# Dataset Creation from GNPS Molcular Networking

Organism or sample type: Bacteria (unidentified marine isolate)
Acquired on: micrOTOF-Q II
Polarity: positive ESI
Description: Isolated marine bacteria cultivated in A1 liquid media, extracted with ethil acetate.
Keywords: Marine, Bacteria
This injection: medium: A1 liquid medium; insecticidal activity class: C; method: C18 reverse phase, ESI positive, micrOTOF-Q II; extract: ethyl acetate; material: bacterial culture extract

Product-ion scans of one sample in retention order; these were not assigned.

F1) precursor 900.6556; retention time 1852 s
104.0601 250
107.0823 192
109.1165 255
111.1082 178
119.0805 202
130.0462 211
145.0851 211
270.2106 183
275.2767 274
277.1420 192
283.1750 197
292.2612 207
293.1672 187
311.3010 389
328.2020 307
364.3274 264
366.2530 202
385.7771 230
388.2321 187
395.3513 202
399.2763 211
413.4408 221
429.2987 187
497.2937 226
559.4374 288
636.3729 264
646.5131 230
688.6452 197
779.0734 183
833.5342 230
867.5790 207
868.5741 298
884.6289 999
885.6367 423
886.5864 183
887.6221 187

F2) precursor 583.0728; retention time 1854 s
89.0555 65
97.0951 121
111.1159 66
117.0909 222
131.0700 98
133.0849 999
134.0882 76
177.1099 139
265.1640 174
269.2790 64
274.1785 45
283.1740 85
289.2366 44
295.6843 42
309.1920 211
311.2288 73
313.3100 346
314.3146 63
327.1976 75
333.1965 47
353.2161 267
355.2332 55
357.3335 231
358.3416 55
371.2266 101
377.2128 47
397.2371 169
415.2458 65
441.2782 55
459.2812 56
460.2958 42
485.2886 86
503.3071 70
529.3207 80
547.3428 52
548.6077 52

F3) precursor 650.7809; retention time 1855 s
111.1126 126
115.0658 204
117.0856 368
133.0845 999
262.1830 139
265.1634 378
270.8322 142
278.2186 123
282.7110 119
283.2694 146
287.1684 195
291.2260 117
295.6888 137
300.2031 149
307.2569 145
309.1902 604
314.7380 225
317.7325 142
327.2104 183
335.2243 133
336.1623 175
339.3324 390
349.2434 123
353.2138 341
370.2296 118
371.2223 151
383.3599 336
384.3472 184
397.2444 169
411.3644 182
415.2549 199
586.3784 122
635.3979 190
636.3846 126
647.4933 142
648.4832 194

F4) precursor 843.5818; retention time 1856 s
109.0938 87
113.0580 84
115.0645 67
117.0920 126
133.0852 300
273.7155 78
308.7369 77
313.3039 212
314.3188 99
317.6997 66
326.2169 102
331.1731 81
333.1812 79
341.7661 160
342.2809 94
350.7396 90
357.3315 168
361.7402 76
363.7803 76
365.2843 74
372.2349 89
377.2175 64
397.2315 64
414.2916 68
486.2926 69
529.3607 127
573.3387 70
732.5026 63
811.5653 80
835.5711 466
836.0781 473
836.5466 143
837.0502 113
837.5648 136
838.0496 84
843.5761 999

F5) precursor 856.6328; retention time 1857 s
95.0811 583
103.0675 87
105.0744 103
109.0949 252
110.1048 110
113.0605 143
121.0906 71
123.1234 83
133.0845 416
136.9702 83
137.1303 183
198.8317 73
267.1603 78
283.1579 113
307.2481 121
309.2741 84
311.2892 251
314.3280 84
338.3100 119
382.3497 95
395.9475 91
441.2572 83
465.4016 79
558.4537 119
565.4847 92
602.4686 75
619.4727 76
635.7463 76
774.4756 76
826.9205 83
839.6122 78
840.6046 977
840.8686 91
841.6091 388
842.6205 210
856.6346 999

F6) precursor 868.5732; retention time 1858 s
111.0457 556
117.0938 452
133.0832 452
135.8801 594
143.0828 500
185.1126 452
277.7188 490
278.7198 434
279.1916 659
279.7028 471
286.7195 471
290.7174 509
309.1909 537
309.2714 754
314.7005 443
315.2792 481
316.1143 622
321.7389 509
328.7897 528
329.2408 650
331.7175 500
344.2440 415
344.7844 528
350.7648 537
357.7645 999
367.7611 452
379.7656 584
402.3000 537
406.3156 500
409.3396 462
478.4359 415
483.3574 452
519.3970 452
683.4180 405
715.5687 490
862.6259 490

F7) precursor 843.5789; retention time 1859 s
102.0664 88
111.1224 84
113.0572 169
115.0766 69
117.0873 289
131.0741 87
133.0831 787
134.0863 76
295.6841 97
296.1916 76
309.1878 141
313.3051 220
314.3177 113
319.7628 95
333.1859 107
342.2796 115
353.2039 75
354.2170 64
357.3331 188
358.3310 108
364.2882 82
366.2571 59
377.2099 71
385.7974 66
397.2390 88
701.4022 59
722.9339 66
835.0518 159
835.5648 461
836.0725 617
836.5639 286
837.0757 140
837.5482 89
838.0482 140
840.9601 53
843.5793 999

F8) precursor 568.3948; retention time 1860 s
89.0532 70
95.0798 110
97.0955 41
102.0640 48
109.1003 96
111.1150 68
113.0547 66
115.0757 61
117.0900 198
123.1146 62
131.0691 92
133.0844 999
134.0895 87
135.1031 35
177.1174 95
265.1638 128
266.1682 41
269.2817 41
283.1773 71
287.1780 58
309.1902 207
313.3106 215
314.3187 59
327.1990 69
353.2141 157
357.3315 175
371.2260 89
397.2390 70
415.2493 77
441.2689 58
459.2717 41
503.3100 75
525.2949 46
529.3145 35
547.3262 96
566.6174 271

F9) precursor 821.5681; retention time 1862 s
89.0539 101
117.0877 211
131.0714 59
133.0846 609
177.1123 62
265.1734 97
282.1840 65
283.1715 49
295.6884 121
309.1878 109
311.2213 53
313.3073 172
314.3145 113
319.7640 52
320.2593 77
341.7742 55
342.2797 74
353.2233 71
357.3331 248
358.3326 153
363.7926 112
364.2948 84
377.2090 54
385.8029 69
388.2507 53
397.2419 65
407.8102 59
419.2417 56
578.4501 51
701.4296 85
813.0551 118
813.5546 595
814.0531 274
814.2370 88
814.5526 133
821.5687 999

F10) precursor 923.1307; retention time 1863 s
89.0574 170
95.0940 230
112.1143 208
117.0925 204
133.0854 315
134.0829 404
267.1501 247
270.0248 234
299.7193 259
306.1406 196
320.2165 187
331.1628 208
349.1777 451
355.2186 179
357.8026 191
377.2101 225
393.2061 999
396.2409 191
416.2629 174
459.3069 251
507.2580 179
559.3576 247
643.5051 174
677.9924 187
745.4066 264
761.5052 179
815.5225 174
833.4771 395
834.4266 179
835.5433 285
844.1185 174
845.9696 191
849.1945 247
877.4766 179
878.5082 191
882.6485 213

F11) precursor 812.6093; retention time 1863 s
94.0705 15
95.0823 70
97.0975 17
105.0674 27
107.0761 19
109.0999 45
117.0880 32
121.0980 32
133.0840 39
300.2202 22
301.1608 23
311.2974 57
312.2966 23
331.2023 25
337.3048 37
350.8507 15
353.2141 42
371.2229 20
381.3467 31
389.2498 25
397.2505 16
425.3750 21
441.2517 18
470.3732 16
473.9660 15
505.3450 17
513.4065 18
547.3170 47
558.4340 17
563.3885 22
584.4342 18
707.5551 19
795.5773 210
796.5793 317
797.5952 86
812.6061 999

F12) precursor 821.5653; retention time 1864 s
89.0583 31
102.0641 111
113.0604 62
115.0702 34
117.0874 189
131.0698 67
133.0852 719
134.0896 97
177.1137 55
265.1633 42
274.1738 50
295.6917 76
296.1915 31
309.1891 66
313.3069 213
314.3094 59
317.6968 34
333.1854 33
341.7770 67
353.2116 56
357.3391 113
358.3351 57
363.7838 60
364.2851 44
407.8055 31
441.2720 37
701.4088 45
813.0508 158
813.5571 513
814.0574 258
814.5530 158
815.0574 63
815.5368 72
816.0363 43
817.5334 34
821.5680 999

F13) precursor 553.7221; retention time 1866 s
95.0579 146
117.0859 311
119.0807 226
133.0827 999
177.1055 192
262.2407 168
265.1628 187
269.2849 185
270.2528 160
283.1714 260
299.0508 151
301.2288 207
309.1881 408
310.1926 321
313.3103 394
314.3050 226
326.2144 207
341.2125 289
353.2265 204
355.0641 350
356.0611 214
357.3396 262
358.3489 199
371.2426 204
397.2482 384
398.2422 143
403.2998 141
405.2144 209
421.2275 185
441.2390 151
503.3340 156
537.4077 202
547.3155 143
550.6304 270
551.4036 180
551.6208 556

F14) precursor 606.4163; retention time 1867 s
93.0679 135
109.0956 221
111.1163 270
113.0537 136
114.0615 177
115.0724 347
117.0914 999
133.0852 688
277.2899 155
283.1799 133
291.2185 764
311.1965 135
333.2657 153
339.3267 182
349.2542 567
353.2225 238
365.3220 133
367.2639 160
368.2546 136
371.2192 185
383.3543 519
397.2427 362
407.3059 378
408.3005 252
424.3208 165
425.3091 187
441.2896 135
442.3613 160
465.3324 329
482.3600 167
483.3433 305
485.3005 175
541.3885 135
547.3248 135
558.3967 175
569.4103 133

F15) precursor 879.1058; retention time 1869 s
89.0533 109
113.0524 140
117.0846 132
133.0842 265
173.1167 107
276.1725 138
298.1644 152
299.0547 99
300.1913 88
327.2031 136
339.3243 144
349.1849 146
363.7772 134
379.2671 103
386.4096 132
394.2006 90
397.2203 187
414.7530 109
467.3175 92
481.3620 107
499.3188 99
506.3617 115
560.4030 101
587.4242 113
635.9243 121
701.5604 148
709.6651 97
791.0023 109
791.5458 230
799.5544 417
800.0426 999
800.5637 158
801.0745 162
804.9921 123
871.6629 123
872.1138 181

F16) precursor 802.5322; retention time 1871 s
117.0810 83
133.0879 110
276.1577 91
289.1653 128
292.7149 280
293.2164 114
298.1618 241
309.1920 105
313.3062 126
322.2306 111
322.7581 75
333.1804 107
344.7537 123
353.2145 73
357.3291 143
358.3318 71
358.7614 117
377.2003 228
378.2166 96
379.7915 87
388.2777 83
399.2782 80
424.7976 74
427.3072 73
441.2747 76
472.3103 148
507.2731 72
530.3655 68
789.4685 73
794.0146 339
794.5331 117
795.0152 152
802.5358 999

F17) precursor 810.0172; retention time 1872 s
95.0790 256
109.0973 267
115.0718 381
117.0901 561
133.0845 404
262.1935 441
270.7123 322
271.2121 267
291.2175 590
291.7160 215
299.7325 385
311.2932 167
328.7432 440
349.2502 184
357.7744 224
386.7834 160
389.2736 118
397.2412 167
407.2946 195
444.8280 133
445.3235 146
465.3437 210
483.3423 169
502.8709 125
523.3658 147
541.4044 127
547.3369 115
558.4178 158
559.4147 123
616.4628 201
674.4983 135
795.5776 999
796.5746 453
802.0112 155
802.5362 111
810.0127 486

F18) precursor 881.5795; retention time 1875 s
95.0947 714
117.1017 489
120.8837 387
222.1203 387
269.2486 958
283.2222 877
289.1812 999
310.2771 632
328.7451 714
349.2633 591
363.8527 734
370.2314 693
378.3246 754
379.3251 958
393.2784 714
419.3216 510
421.2419 979
427.3161 489
435.3326 979
438.3158 754
457.4007 999
481.2668 734
501.4256 408
509.2827 449
546.3560 652
657.3651 489
688.2855 428
702.7164 673
764.4924 449
785.5023 816
787.4890 571
799.6716 754
815.5806 673
837.5249 550
849.6024 449
865.9990 652

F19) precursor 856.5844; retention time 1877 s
93.0668 160
95.0813 385
97.0995 275
109.0979 465
110.0998 101
111.1124 521
113.0555 223
117.0966 328
118.0917 126
125.1347 113
133.0851 999
134.0849 162
265.1693 162
295.6865 258
298.1624 103
309.1943 153
317.6955 141
318.7070 106
326.2088 114
335.2450 123
339.3180 215
340.3257 133
349.1881 135
353.2113 153
383.3474 431
384.3477 234
393.1994 216
777.5474 304
778.0518 220
840.6128 244
841.6069 119
848.5803 477
849.0751 653
849.5757 215
850.0899 135
850.5723 130

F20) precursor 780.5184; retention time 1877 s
133.0858 139
254.1360 182
270.7033 41
276.1515 69
300.2289 47
300.7341 53
309.1746 53
309.2750 485
314.7322 50
322.2391 43
322.7417 42
333.1879 114
344.7480 49
357.3262 85
366.2737 45
377.2123 91
378.2129 52
419.2232 82
421.2467 79
463.2476 38
464.2336 43
485.3560 44
660.3821 49
767.5437 66
771.4869 61
772.0138 91
772.5189 80
773.0127 73
780.5176 999

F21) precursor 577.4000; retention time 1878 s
95.0820 166
97.0955 186
109.1027 128
111.1196 277
117.0894 314
123.1145 60
133.0848 999
134.0840 68
177.1106 77
265.1709 70
277.2851 112
282.1804 53
283.1742 79
295.2928 97
309.1843 209
310.1933 48
327.1973 66
339.3214 207
340.3207 67
349.1842 108
353.2134 285
355.2196 54
371.2278 94
383.3489 137
384.3498 47
393.2065 101
397.2476 137
398.2458 64
415.2539 99
437.2278 48
441.2614 63
459.2790 115
533.4388 51
547.3380 72
575.4022 53
577.4018 71

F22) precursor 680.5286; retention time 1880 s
95.0811 92
107.0845 23
109.0969 76
117.0907 33
123.1158 34
133.0846 54
275.2688 31
293.2740 23
306.7348 20
309.1880 22
335.1650 26
337.3070 64
338.3018 20
353.2209 21
381.3362 54
397.2261 27
415.2527 118
416.2610 49
425.3524 32
469.3837 38
557.4291 20
619.4668 27
620.4630 23
663.4990 658
664.5051 291
665.5120 95
680.5273 999

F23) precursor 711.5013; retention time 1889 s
89.0550 56
113.0585 51
117.0913 252
133.0844 795
177.1147 64
252.1687 68
265.1612 85
269.2800 47
295.6871 99
309.1945 114
313.3084 324
314.3078 49
317.7059 51
319.7606 77
326.2166 44
327.1995 49
341.7755 158
342.2760 54
353.2175 117
357.3346 219
358.3409 76
363.7879 158
364.2886 87
371.2207 44
385.8034 58
397.2461 99
590.8636 115
591.3695 79
702.9893 519
703.4880 385
703.9919 196
704.4896 72
711.4996 999

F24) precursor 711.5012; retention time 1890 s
89.0539 57
102.0627 48
111.1152 64
113.0580 41
117.0892 181
131.0688 44
133.0843 752
177.1134 71
265.1619 96
274.1777 61
295.6865 107
296.1909 48
309.1884 99
313.3112 237
314.3152 72
319.7605 81
341.7746 170
342.2794 50
353.2164 76
357.3348 206
358.3347 50
363.7879 109
364.2893 57
385.8088 42
397.2422 72
441.2726 39
590.8604 102
591.3586 88
702.9882 408
703.4883 329
703.9923 174
704.4983 47
711.4999 999

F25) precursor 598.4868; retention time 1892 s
97.0976 7
107.0721 8
111.1130 5
117.0886 13
133.0905 5
135.1064 8
257.2592 7
265.1601 7
279.1868 9
283.1677 6
301.2707 132
302.2756 19
303.2824 6
323.2108 8
324.2077 6
345.3026 30
411.3645 78
412.3663 23
433.3415 20
434.3470 6
451.3457 19
453.3647 13
472.3432 7
491.4001 18
492.3998 6
581.4437 18
596.3829 5
598.4839 999

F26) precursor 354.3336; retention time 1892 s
96.0787 35
294.3139 999
295.3026 638
296.3101 142
312.3144 53
336.3272 74
337.3163 33
354.3371 172

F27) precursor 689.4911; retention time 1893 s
113.0657 167
117.0892 365
133.0808 621
177.1065 287
265.1636 396
274.1773 222
282.1894 222
295.6859 187
300.2068 216
306.7257 174
309.1846 565
313.3109 925
318.2021 247
320.2615 165
341.7799 483
342.2776 243
353.2079 185
357.3344 490
363.7824 220
371.2296 191
397.2226 176
441.2676 291
463.4016 229
503.3015 209
551.4601 176
560.3443 280
568.4670 211
635.4086 260
650.4323 167
653.4201 189
680.9836 583
681.4783 447
683.4529 180
686.5429 227
687.5327 198
689.4851 999

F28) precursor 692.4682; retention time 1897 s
89.0553 64
97.0967 62
111.1161 58
113.0568 56
117.0892 309
131.0692 76
133.0847 999
134.0881 105
177.1122 120
254.1375 82
265.1616 131
269.2809 66
309.1932 118
313.3097 328
314.3113 152
341.7724 129
342.2723 81
344.2440 60
353.2135 111
357.3360 270
358.3374 82
363.7902 75
364.2892 89
397.2420 73
441.2647 58
568.8513 94
569.3516 95
680.9766 155
681.4765 469
681.9752 187
682.4777 84
683.4476 79
689.4825 231
689.9879 679
690.4873 291
692.4665 189

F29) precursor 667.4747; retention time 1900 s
89.0553 73
117.0891 362
131.0709 86
133.0850 999
177.1158 106
252.1638 93
265.1644 252
269.2877 87
283.1752 112
295.6867 82
309.1920 283
313.3081 625
314.3142 124
319.7569 96
341.7756 159
342.2710 131
353.2177 251
357.3351 528
358.3330 154
363.7892 185
371.2296 101
397.2422 150
485.2946 75
538.3265 113
546.8412 142
547.3413 208
658.9611 426
659.4636 297
659.9637 128
661.4279 76
667.4779 442

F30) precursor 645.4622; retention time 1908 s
89.0555 83
97.0979 43
102.0652 55
111.1150 58
117.0882 217
131.0686 45
133.0843 999
134.0869 59
177.1140 163
265.1642 87
269.2835 35
295.6877 38
309.1880 101
311.2381 36
313.3090 203
314.3110 54
341.7769 49
353.2164 93
357.3347 184
358.3379 55
363.7865 40
397.2418 68
441.2682 35
516.3091 39
524.8213 67
525.3265 52
636.9449 159
637.4520 122
637.9536 47
645.4628 148

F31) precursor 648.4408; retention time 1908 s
89.0543 72
97.0962 39
102.0654 51
111.1148 51
117.0889 200
125.1291 31
127.1451 32
131.0685 63
133.0840 999
134.0871 91
177.1137 175
265.1615 64
309.1906 59
313.3087 141
314.3109 54
341.7691 36
342.2716 34
353.2161 66
357.3350 123
358.3353 57
397.2427 53
525.3242 40
636.9512 57
637.4474 137
637.9511 47
639.4292 31
645.4636 66
645.9635 121
646.4652 47
648.4399 47

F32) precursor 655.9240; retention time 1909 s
117.0871 378
127.1456 290
133.0868 752
262.1195 471
309.2523 483
310.2893 373
311.2791 312
313.3094 997
327.1966 309
330.2267 226
330.7417 178
352.2457 678
353.2139 999
357.3454 397
397.2379 224
409.1773 347
443.2881 178
444.2829 221
459.2806 445
636.4907 190
655.9231 333

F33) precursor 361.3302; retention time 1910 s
105.0356 534
107.0655 896
113.1174 999
116.0491 672
215.1782 190
257.2148 792
291.1985 603
315.2866 396
316.7374 190
321.2723 86
325.8456 207
332.1255 465
343.2909 637
345.0328 379
359.1422 431
359.2223 500
359.3388 224

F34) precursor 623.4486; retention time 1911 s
89.0565 94
97.0948 65
111.1136 73
117.0894 282
131.0699 64
133.0847 999
134.0885 78
177.1141 123
265.1617 213
269.2802 80
283.1754 93
309.1872 232
313.3076 466
314.3112 135
319.7630 65
327.1967 73
341.7722 72
353.2132 242
357.3325 396
358.3364 85
363.7827 74
397.2398 182
441.2682 111
494.2973 95
494.7923 70
502.8071 100
503.3151 95
614.9344 128
615.4346 152
623.4470 113

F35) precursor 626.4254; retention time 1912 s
89.0542 61
97.0967 59
111.1162 88
117.0885 244
131.0696 83
133.0842 999
134.0854 98
177.1126 122
265.1643 96
269.2830 43
283.1721 44
309.1898 82
313.3068 230
314.3098 93
327.1967 52
353.2192 96
357.3350 184
358.3402 62
377.2132 51
397.2414 93
503.3165 62
615.4333 103
615.9380 57
617.4023 51
623.9479 57

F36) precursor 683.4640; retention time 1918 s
89.0559 68
95.0806 99
97.0963 191
102.0653 70
109.1020 156
111.1143 210
117.0889 230
123.1132 72
125.1285 104
131.0690 83
133.0843 999
134.0878 77
177.1114 129
265.1647 72
295.2961 54
295.6865 57
309.1868 93
339.3222 206
340.3322 68
353.2176 75
355.2772 51
383.3479 131
384.3572 58
397.2352 58
546.8381 71
547.3404 93
671.9686 102
672.4697 300
672.9737 118
673.4758 61
674.4475 60
680.4790 152
680.9829 420
681.4874 169
683.4611 164

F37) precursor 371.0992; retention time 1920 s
109.0863 37
145.0981 140
258.2059 102
266.9975 397
268.9778 189
283.2191 105
284.9036 37
285.0098 698
285.1271 102
285.3256 31
286.0236 226
287.0052 164
299.0684 155
305.1397 43
308.0275 90
309.0482 47
309.9973 124
327.1928 84
334.2074 90
335.8138 56
339.1478 43
354.2515 90
355.0706 379
355.2372 118
355.3105 105
355.9368 34
356.0751 440
356.3275 133
357.0568 180
359.4460 74
367.3725 59
368.2863 31
368.4100 195
369.0229 65
369.2259 168
369.4024 999

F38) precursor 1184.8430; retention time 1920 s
89.0518 16
101.0605 5
111.1211 13
113.0708 7
117.0907 52
127.1438 5
131.0670 24
133.0874 107
134.0910 14
135.0970 15
221.1351 6
265.2180 6
269.2815 6
311.2054 6
313.3076 25
342.1948 7
357.3217 6
372.7551 5
383.3607 6
424.3188 5
675.1060 8
678.4604 6
680.4772 10
768.5359 5
973.3470 5
1018.2244 5
1167.7782 8
1168.8474 5
1178.5765 7
1180.0970 5
1180.8126 12
1181.9028 7
1182.8778 9
1184.8413 999

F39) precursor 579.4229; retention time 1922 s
89.0546 98
97.0957 76
111.1172 59
113.0563 35
117.0886 224
125.1313 44
131.0699 58
133.0842 999
134.0881 65
177.1132 108
265.1620 97
283.1719 67
309.1906 137
313.3080 259
314.3147 45
327.2002 36
353.2149 128
357.3340 183
358.3375 41
371.2224 36
397.2425 108
441.2693 53
450.2736 62
458.7827 35
459.2803 39
463.3919 40
485.3022 36
503.2999 54
547.3339 78

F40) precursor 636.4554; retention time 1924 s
95.0812 146
97.0963 153
109.0998 160
111.1155 267
113.0582 53
117.0898 291
123.1138 97
125.1298 74
131.0709 69
133.0844 999
134.0880 59
177.1140 143
252.1660 52
265.1620 110
283.1704 65
295.2953 82
309.1892 126
327.1993 66
339.3240 211
353.2218 115
383.3502 177
384.3549 53
397.2375 104
441.2656 68
485.2933 59
494.2911 113
502.8124 139
503.3092 65
627.9454 131
628.4376 133
628.9455 54
636.4489 141
